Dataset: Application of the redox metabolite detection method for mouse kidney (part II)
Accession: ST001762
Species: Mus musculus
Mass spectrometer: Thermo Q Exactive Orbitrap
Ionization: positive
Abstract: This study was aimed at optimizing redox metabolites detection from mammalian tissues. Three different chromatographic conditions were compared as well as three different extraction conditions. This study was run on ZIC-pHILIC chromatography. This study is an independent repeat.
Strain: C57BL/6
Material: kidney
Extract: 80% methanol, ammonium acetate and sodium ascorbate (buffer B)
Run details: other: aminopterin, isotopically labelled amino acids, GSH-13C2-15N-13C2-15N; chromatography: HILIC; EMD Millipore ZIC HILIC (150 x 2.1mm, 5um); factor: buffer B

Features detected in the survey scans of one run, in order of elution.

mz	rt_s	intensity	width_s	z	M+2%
460.269	243	5.3e4	22	-	-
171.076	245	3.1e5	46	-	-
311.164	245	2.9e5	167	-	-
268.084	245	2.3e5	19	-	-
294.100	245	1.9e5	16	-	-
213.030	245	1.8e5	19	-	-
174.022	245	1.5e5	22	-	-
267.987	245	1.2e5	15	-	-
219.134	245	1.2e5	37	-	-
371.316	245	1.1e5	179	-	-
361.005	245	1.0e5	12	-	-
234.134	245	1.0e5	30	-	-
290.948	245	7.8e4	13	-	-
135.025	245	6.9e4	9	-	-
338.108	245	6.7e4	57	-	-
744.554	245	6.4e4	7	-	-
313.176	245	6.2e4	48	-	-
229.004	245	5.9e4	15	-	-
253.093	245	5.8e4	15	-	-
336.311	245	5.4e4	31	-	-
228.030	245	5.1e4	12	-	-
156.066	245	4.5e4	12	-	-
322.107	245	4.4e4	10	-	-
850.785	246	1.0e5	112	1	-
115.075	246	8.6e4	122	-	-
573.492	246	7.8e4	130	-	-
306.300	246	6.4e4	86	-	-
780.553	246	6.0e4	24	-	-
879.819	246	5.9e4	33	-	-
492.454	246	5.6e4	9	-	-
332.279	246	5.2e4	66	-	-
179.064	246	4.7e4	19	-	-
215.103	248	3.3e5	42	-	-
194.052	248	2.6e5	19	-	-
479.192	248	2.3e5	24	-	-
371.081	248	1.5e5	22	-	-
260.160	248	1.5e5	37	-	-
489.398	248	1.1e5	168	-	-
235.012	248	9.5e4	30	-	-
192.048	248	9.2e4	7	-	-
